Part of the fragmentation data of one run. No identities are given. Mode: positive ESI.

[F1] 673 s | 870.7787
- abundant [20-100%]: 158.964, 226.951, 430.916, 566.889
- less abundant [5-20%]: 228.965, 360.137, 362.929, 432.918, 498.901, 533.259, 534.260, 592.189, 593.270, 595.278, 634.889, 702.862, 798.724, 832.275, 838.838, 867.824, 868.561, 868.798

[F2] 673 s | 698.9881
- abundant [20-100%]: 158.964, 226.953, 294.941, 362.930, 430.916, 498.908, 566.893, 591.387, 698.990
- less abundant [5-20%]: 114.023, 159.961, 181.059, 235.064, 253.074, 254.985, 406.187, 445.153, 479.179, 479.251, 495.341, 544.613, 695.972

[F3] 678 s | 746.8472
- abundant [20-100%]: 709.380, 710.384, 746.848
- less abundant [5-20%]: 226.953, 362.922, 695.336, 743.536, 744.542, 744.844
- low abundance [0-5%]: 158.961, 200.945, 209.134, 301.183, 359.023, 531.052, 563.845, 582.830, 610.928, 653.336, 708.942, 711.375, 744.961

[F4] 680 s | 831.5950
- abundant [20-100%]: 831.596
- less abundant [5-20%]: 117.113, 158.966, 226.952, 267.094, 288.918, 424.894, 607.338, 661.460, 719.462, 720.469, 721.503, 764.530, 777.545, 827.669
- low abundance [0-5%]: 203.108, 247.058, 327.011, 329.142, 354.288, 562.721, 622.851

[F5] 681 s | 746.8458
- abundant [20-100%]: 709.383, 710.379, 711.386, 746.846
- less abundant [5-20%]: 158.967, 182.188, 226.951, 237.115, 248.129, 306.896, 347.176, 362.926, 371.173, 472.901, 494.563, 527.358, 592.678, 609.822, 659.668, 693.362, 710.498, 744.835

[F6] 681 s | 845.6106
- abundant [20-100%]: 279.086, 845.610
- less abundant [5-20%]: 135.004, 207.102, 226.951, 235.133, 262.077, 280.090, 297.095, 311.114, 319.081, 354.249, 449.137, 474.940, 561.344, 673.444, 674.482, 785.592, 841.703, 843.589, 843.647, 844.094

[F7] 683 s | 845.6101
- abundant [20-100%]: 226.949, 279.087, 844.098, 845.610
- less abundant [5-20%]: 164.083, 176.974, 177.086, 189.135, 205.081, 233.072, 261.072, 279.124, 297.095, 298.100, 301.180, 439.151, 456.872, 540.900, 673.478, 733.491, 780.710, 785.586

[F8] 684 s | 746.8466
- abundant [20-100%]: 709.380, 710.384
- less abundant [5-20%]: 92.862, 105.068, 159.965, 223.067, 226.952, 342.132, 381.244, 394.887, 430.914, 441.875, 522.601, 525.832, 550.914, 634.457, 693.346, 711.380, 735.620, 744.700, 744.824, 746.849

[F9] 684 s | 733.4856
- abundant [20-100%]: 226.952, 430.917, 733.484
- less abundant [5-20%]: 158.964, 217.087, 233.081, 235.096, 261.079, 279.088, 307.146, 362.930, 449.211, 494.565, 561.336, 566.895, 617.402, 621.360, 673.472, 674.473, 698.485, 698.992, 730.523

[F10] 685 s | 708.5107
- abundant [20-100%]: 439.204, 495.266, 496.268, 551.325, 607.386, 663.455, 664.454, 708.513
- less abundant [5-20%]: 226.954, 430.925, 440.214, 552.344, 553.341, 583.913, 608.388, 665.478, 704.522, 704.561, 705.437, 705.512, 706.473, 706.526

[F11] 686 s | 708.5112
- abundant [20-100%]: 495.266, 496.270, 551.329, 663.453, 664.453, 708.513
- less abundant [5-20%]: 226.952, 439.204, 440.202, 497.274, 552.328, 607.385, 608.391, 609.399, 665.462, 666.472, 704.518, 705.480, 706.522
- low abundance [0-5%]: 312.200, 583.888, 688.482

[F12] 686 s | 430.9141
- abundant [20-100%]: 226.952
- less abundant [5-20%]: 129.068, 134.905, 142.824, 158.962, 160.833, 184.888, 209.223, 227.024, 227.200, 227.954, 228.955, 320.861, 362.940, 400.284
- low abundance [0-5%]: 428.322, 429.314

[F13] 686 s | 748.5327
- abundant [20-100%]: 685.434, 709.383, 710.381, 711.381, 748.533
- less abundant [5-20%]: 158.970, 226.947, 227.953, 228.085, 411.204, 430.920, 495.264, 506.342, 636.408, 661.079, 686.447, 688.518, 689.519, 693.355, 712.375, 746.557, 746.836

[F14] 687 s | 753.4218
- abundant [20-100%]: 685.437, 686.438, 687.447, 709.381, 710.379, 711.381, 712.381
- less abundant [5-20%]: 218.113, 226.953, 294.939, 430.910, 647.457, 653.319, 669.519, 685.516, 693.343, 694.334, 695.347, 713.386, 723.906, 726.451, 749.540

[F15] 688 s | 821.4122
- abundant [20-100%]: 685.432, 686.439, 819.521
- less abundant [5-20%]: 115.920, 157.081, 158.965, 161.107, 162.114, 226.952, 242.921, 265.963, 323.109, 334.169, 335.228, 350.801, 430.905, 488.824, 529.375, 687.430, 725.379, 765.791, 817.550

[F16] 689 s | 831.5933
- abundant [20-100%]: 226.953, 828.568, 831.598
- less abundant [5-20%]: 103.060, 166.136, 171.098, 174.129, 228.952, 284.961, 286.828, 352.795, 362.935, 420.884, 467.798, 665.308, 692.833, 709.149, 719.476, 720.480, 789.858, 828.720, 829.579

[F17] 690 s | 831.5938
- abundant [20-100%]: 831.594
- less abundant [5-20%]: 136.095, 158.969, 215.151, 216.925, 218.925, 226.949, 228.955, 261.165, 267.091, 420.897, 430.905, 661.508, 685.428, 719.465, 768.523, 770.547, 824.658, 827.772, 828.549, 829.565, 829.665

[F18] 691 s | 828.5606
- abundant [20-100%]: 134.099, 146.114, 161.113, 165.111, 226.949, 265.071, 284.080, 420.785, 467.788, 608.386, 615.495, 689.462, 692.833, 721.475, 757.780, 759.572, 760.588, 762.631, 790.986, 824.550, 828.550
- less abundant [5-20%]: 625.037

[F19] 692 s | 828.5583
- abundant [20-100%]: 162.105, 164.142, 177.095, 226.949, 280.182, 334.160, 335.161, 430.906, 484.257, 486.300, 556.845, 624.846, 658.410, 719.458, 759.571, 760.574, 768.539, 770.563, 771.539, 825.648, 826.702, 828.553

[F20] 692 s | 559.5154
- abundant [20-100%]: 559.517
- less abundant [5-20%]: 158.963, 162.937, 226.950, 233.089, 305.320, 307.198, 307.302, 322.863, 352.314, 352.901, 477.435, 482.047, 526.328, 536.937, 553.700, 556.340, 556.586, 556.847, 557.434, 557.485, 557.555

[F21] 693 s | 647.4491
- abundant [20-100%]: 647.448
- less abundant [5-20%]: 211.058, 226.951, 535.324, 536.329, 645.505
- low abundance [0-5%]: 131.044, 149.061, 175.035, 193.046, 264.245, 322.167, 363.186, 378.226, 405.182, 423.195, 475.296, 479.256, 495.510, 538.937, 557.628, 609.500

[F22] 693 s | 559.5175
- abundant [20-100%]: 559.515
- less abundant [5-20%]: 158.966, 162.937, 203.934, 216.915, 226.952, 235.124, 246.992, 252.869, 253.040, 271.155, 288.919, 420.799, 425.388, 447.304, 463.194, 484.350, 490.986, 493.300, 536.403, 556.454, 557.480

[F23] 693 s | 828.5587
- abundant [20-100%]: 164.144, 226.955, 295.121, 334.164, 362.934, 374.156, 375.145, 420.779, 566.883, 607.348, 685.438, 712.472, 719.466, 759.570, 760.579, 761.585, 768.540, 769.539, 770.557, 824.540, 826.608, 828.557

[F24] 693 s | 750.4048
- abundant [20-100%]: 685.436, 686.443, 709.379, 710.384, 711.378, 712.381
- less abundant [5-20%]: 135.053, 158.963, 177.093, 180.109, 226.947, 430.915, 456.845, 626.077, 687.435, 693.356, 702.876, 746.835, 747.552, 747.845, 748.527, 748.847

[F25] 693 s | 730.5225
- abundant [20-100%]: 685.433, 686.438, 687.441
- less abundant [5-20%]: 226.953, 279.085, 673.459, 688.442, 730.523
- low abundance [0-5%]: 158.961, 233.084, 234.081, 294.134, 362.920, 430.904, 450.216, 561.340, 566.889, 685.524, 689.446, 727.501, 728.495, 729.018

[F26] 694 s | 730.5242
- abundant [20-100%]: 685.433, 686.438, 687.438, 730.523
- less abundant [5-20%]: 233.081, 279.084, 362.930, 688.447, 728.512
- low abundance [0-5%]: 205.086, 226.951, 297.097, 365.192, 391.283, 430.916, 477.315, 561.338, 685.213, 686.572, 689.448, 727.470, 728.012

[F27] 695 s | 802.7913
- abundant [20-100%]: 146.116, 226.953, 430.912, 498.901
- less abundant [5-20%]: 136.111, 137.106, 158.964, 279.081, 327.025, 362.923, 446.825, 456.855, 522.601, 634.878, 650.747, 663.871, 666.047, 733.486, 733.549, 798.612, 799.652, 800.576

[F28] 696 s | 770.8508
- abundant [20-100%]: 158.964, 226.952, 362.924, 498.902, 566.887, 634.873
- less abundant [5-20%]: 169.053, 227.080, 227.957, 228.949, 228.970, 273.981, 405.833, 430.912, 431.921, 567.885, 568.903, 601.177, 702.862, 703.446, 744.873, 766.638

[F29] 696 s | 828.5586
- abundant [20-100%]: 158.962, 226.951, 271.164, 277.097, 295.112, 328.156, 374.157, 656.405, 658.423, 659.446, 661.401, 716.415, 719.483, 727.526, 728.533, 759.564, 760.583, 768.535, 770.546, 825.588, 826.608, 828.558

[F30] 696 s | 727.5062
- abundant [20-100%]: 685.436, 686.439
- less abundant [5-20%]: 687.441
- low abundance [0-5%]: 688.449, 727.506

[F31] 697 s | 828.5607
- abundant [20-100%]: 334.163, 759.575, 760.574, 828.559
- less abundant [5-20%]: 164.141, 226.954, 277.108, 295.121, 371.126, 420.885, 506.794, 599.407, 692.825, 727.559, 728.560, 728.614, 737.548, 768.535, 770.574, 771.534, 825.607, 826.593

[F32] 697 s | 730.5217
- abundant [20-100%]: 685.436, 686.439, 687.441
- less abundant [5-20%]: 158.962, 226.950, 279.086, 391.276, 430.917, 688.448, 727.494, 728.007, 730.517
- low abundance [0-5%]: 233.082, 237.071, 294.137, 362.923, 673.469, 674.488, 704.432, 727.797, 728.505, 729.019

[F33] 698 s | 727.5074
- abundant [20-100%]: 685.435, 686.439
- less abundant [5-20%]: 687.445, 727.511
- low abundance [0-5%]: 226.951, 688.440

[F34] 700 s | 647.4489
- abundant [20-100%]: 535.323, 647.451
- less abundant [5-20%]: 177.054, 195.068, 213.076, 226.950, 423.200, 425.213, 478.314, 537.348, 589.441
- low abundance [0-5%]: 149.066, 150.056, 167.071, 189.086, 211.061, 249.084, 362.928, 374.667, 536.333, 590.439, 645.484

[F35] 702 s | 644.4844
- abundant [20-100%]: 176.035, 193.047, 209.088, 226.789, 226.952, 362.916, 363.176, 371.158, 371.986, 391.282, 423.197, 438.913, 439.143, 475.302, 516.939, 535.329, 536.328, 551.298, 552.911, 562.343, 567.409, 642.650

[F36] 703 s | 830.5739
- abundant [20-100%]: 207.101, 221.083, 226.949, 277.106, 295.116, 362.928, 720.461, 727.538, 759.574, 770.535, 828.559, 830.573
- less abundant [5-20%]: 263.047, 267.078, 293.708, 332.143, 334.163, 430.915, 492.885, 719.473, 727.570, 760.576

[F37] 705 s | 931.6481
- abundant [20-100%]: 226.954, 277.114, 305.105, 323.110, 928.614, 928.683, 929.610, 929.628, 931.642
- less abundant [5-20%]: 158.966, 197.097, 213.091, 227.956, 242.935, 287.090, 295.125, 362.923, 759.500, 829.772, 868.589, 871.622, 928.777

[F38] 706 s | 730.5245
- abundant [20-100%]: 685.436, 686.439, 687.441, 727.512, 728.010, 728.512, 730.526
- less abundant [5-20%]: 139.107, 158.963, 226.952, 239.103, 252.873, 320.858, 362.928, 430.809, 430.914, 522.603, 523.599, 647.690, 662.453, 688.445, 729.016

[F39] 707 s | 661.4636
- abundant [20-100%]: 549.344, 661.467
- less abundant [5-20%]: 158.967, 179.071, 225.079, 362.923, 437.215, 438.215, 489.320, 495.275, 550.339, 601.457
- low abundance [0-5%]: 185.990, 197.086, 251.095, 265.057, 325.092, 377.205, 419.198, 430.922, 456.805, 551.334

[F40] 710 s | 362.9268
- abundant [20-100%]: 158.964, 226.950
- less abundant [5-20%]: 98.962, 154.115, 166.069, 225.000, 226.861, 228.946, 277.196, 322.903, 360.237, 361.156, 361.231

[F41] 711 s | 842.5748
- abundant [20-100%]: 226.951, 346.163, 842.575
- less abundant [5-20%]: 294.934, 318.172, 362.923, 365.180, 430.918, 566.884, 634.880, 649.484, 670.424, 702.868, 704.878, 722.530, 782.555, 783.549, 783.585, 840.479, 840.527
- low abundance [0-5%]: 347.166, 498.910

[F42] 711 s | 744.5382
- abundant [20-100%]: 205.084, 226.951, 251.090, 744.534
- less abundant [5-20%]: 74.896, 177.059, 187.069, 189.085, 233.079, 252.096, 269.101, 305.172, 308.151, 463.230, 515.331, 572.388, 632.413, 684.516, 687.484, 709.383, 740.559, 742.794

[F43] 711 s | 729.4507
- abundant [20-100%]: 661.466, 685.433, 686.437
- less abundant [5-20%]: 207.071, 225.075, 226.952, 430.910, 549.350, 601.452, 658.515, 662.466, 663.470, 687.444, 727.507, 727.768
- low abundance [0-5%]: 88.966, 183.105, 197.078, 252.875, 378.195, 685.960, 695.415

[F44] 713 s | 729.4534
- abundant [20-100%]: 661.467, 662.469, 685.435, 686.441, 687.443
- less abundant [5-20%]: 158.960, 225.080, 226.952, 362.911, 377.188, 430.924, 489.327, 549.336, 550.335, 601.448, 658.492, 663.462, 688.438, 726.592, 727.512
- low abundance [0-5%]: 207.066, 286.208

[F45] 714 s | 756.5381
- abundant [20-100%]: 535.325, 647.449, 648.452, 756.537
- less abundant [5-20%]: 205.061, 226.951, 321.155, 423.202, 472.276, 517.315, 518.310, 536.316, 584.400, 644.409, 645.440, 649.460, 685.449, 696.522, 711.380, 712.393, 713.372, 754.578

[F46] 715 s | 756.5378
- abundant [20-100%]: 320.150, 647.450, 756.537
- less abundant [5-20%]: 158.965, 226.950, 230.152, 256.137, 257.140, 274.144, 302.136, 321.147, 472.261, 517.315, 535.324, 584.385, 585.395, 644.416, 648.448, 696.521, 711.383, 712.385
- low abundance [0-5%]: 303.144

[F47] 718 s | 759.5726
- abundant [20-100%]: 756.534, 757.540, 759.571
- less abundant [5-20%]: 274.144, 302.132, 320.146, 535.324, 584.386, 647.444, 648.455, 696.513, 757.026
- low abundance [0-5%]: 226.954, 228.143, 256.133, 317.195, 321.153, 472.269, 536.327, 585.390, 649.446, 697.524

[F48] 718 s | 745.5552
- abundant [20-100%]: 226.949, 233.081, 709.380, 745.553
- less abundant [5-20%]: 158.964, 177.095, 187.079, 205.089, 251.089, 271.896, 309.147, 341.240, 390.233, 521.310, 522.304, 566.872, 633.429, 685.503, 686.519, 688.507, 742.509, 743.539

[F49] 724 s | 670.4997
- abundant [20-100%]: 158.964, 226.950, 446.249, 558.377, 566.881, 629.372, 670.501
- less abundant [5-20%]: 277.139, 298.299, 311.308, 312.305, 329.257, 334.128, 362.920, 385.182, 402.952, 428.229, 430.910, 498.913, 559.387, 630.377, 668.642

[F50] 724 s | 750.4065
- abundant [20-100%]: 226.951, 709.380, 710.378, 711.377, 712.391, 747.846
- less abundant [5-20%]: 233.086, 242.921, 251.092, 269.094, 635.559, 688.486, 693.350, 707.373, 713.380, 746.566, 746.844, 747.488, 747.567, 748.530, 748.849, 750.411

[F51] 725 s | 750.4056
- abundant [20-100%]: 709.379, 710.382, 711.382, 712.383
- less abundant [5-20%]: 158.961, 216.921, 226.948, 233.075, 251.089, 252.872, 693.345, 746.844, 747.517, 747.842, 748.496
- low abundance [0-5%]: 336.085, 417.304, 494.554, 654.320, 685.434, 747.564, 748.538

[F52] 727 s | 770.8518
- abundant [20-100%]: 158.964, 226.951, 430.911, 498.897, 566.884, 634.874
- less abundant [5-20%]: 215.122, 263.122, 291.908, 297.038, 328.004, 360.946, 362.925, 389.262, 472.910, 499.910, 500.906, 502.228, 522.617, 529.130, 702.855, 770.847

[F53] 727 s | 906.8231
- abundant [20-100%]: 158.964, 226.950, 362.923
- less abundant [5-20%]: 294.944, 325.130, 364.928, 384.127, 396.402, 422.916, 430.907, 498.913, 566.897, 613.234, 631.259, 634.869, 702.854, 703.862, 736.584, 770.854, 818.706, 903.556, 903.596

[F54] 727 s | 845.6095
- abundant [20-100%]: 158.960, 226.950, 575.424, 734.492, 843.624, 845.606
- less abundant [5-20%]: 227.949, 244.925, 279.083, 290.089, 299.106, 362.926, 394.162, 575.490, 604.484, 621.364, 732.477, 733.493, 786.587, 788.590, 842.567, 842.646

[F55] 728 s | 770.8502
- abundant [20-100%]: 158.964, 226.951, 362.922, 430.911, 498.900, 566.886, 634.870
- less abundant [5-20%]: 82.901, 208.023, 215.118, 227.955, 300.909, 401.278, 416.996, 421.258, 441.292, 473.078, 477.332, 498.306, 575.442, 699.786, 702.868

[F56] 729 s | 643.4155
- abundant [20-100%]: 575.427, 576.438
- less abundant [5-20%]: 90.978, 174.938, 200.949, 226.948, 247.010, 282.278, 292.160, 312.832, 351.172, 372.163, 447.905, 463.297, 464.316, 477.788, 499.382, 575.532, 576.508, 577.861, 588.448, 641.430

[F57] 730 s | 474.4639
- abundant [20-100%]: 474.464
- less abundant [5-20%]: 90.980, 135.003, 184.884, 185.895, 200.944, 204.065, 226.952, 263.121, 264.925, 268.961, 271.037, 336.947, 343.381, 403.948, 409.116, 410.841, 468.396, 471.420, 472.331, 472.484

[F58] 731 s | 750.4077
- abundant [20-100%]: 709.379, 710.382, 711.379, 712.379
- less abundant [5-20%]: 713.382
- low abundance [0-5%]: 653.315, 693.355, 694.346, 695.349, 747.849, 748.529, 750.399

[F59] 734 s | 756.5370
- abundant [20-100%]: 711.379, 712.380, 756.533
- less abundant [5-20%]: 148.117, 226.958, 253.072, 335.065, 414.196, 423.194, 440.989, 535.311, 647.456, 695.348, 696.349, 711.634, 711.980, 713.387, 714.399, 753.405
- low abundance [0-5%]: 274.153, 319.956, 754.367

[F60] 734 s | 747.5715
- abundant [20-100%]: 709.380, 710.383, 711.380
- less abundant [5-20%]: 693.347, 747.566
- low abundance [0-5%]: 712.383, 745.567

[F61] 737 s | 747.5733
- abundant [20-100%]: 709.380, 710.385, 711.382
- less abundant [5-20%]: 747.575
- low abundance [0-5%]: 693.350, 694.356, 712.385

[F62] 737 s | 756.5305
- abundant [20-100%]: 711.382, 712.383, 713.388
- less abundant [5-20%]: 226.947, 714.381, 752.410, 756.534
- low abundance [0-5%]: 346.994, 462.009, 535.329, 563.978, 566.890, 621.848, 646.443, 648.450, 658.330, 689.487, 710.878, 715.444, 719.981, 752.985, 753.412

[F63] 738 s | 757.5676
- abundant [20-100%]: 535.325, 647.443, 712.383, 713.386, 757.572
- less abundant [5-20%]: 216.927, 226.955, 254.070, 490.181, 498.901, 515.385, 516.379, 536.333, 621.380, 645.443, 646.447, 648.446, 649.402, 711.364, 711.901, 715.409, 755.660

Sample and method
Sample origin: Cyanobacteria
Acquired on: maXis
Preparation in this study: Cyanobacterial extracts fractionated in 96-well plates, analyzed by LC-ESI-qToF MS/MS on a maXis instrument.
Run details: method: LC-ESI-qToF MS/MS, maXis
Dataset: Cyanobacteria
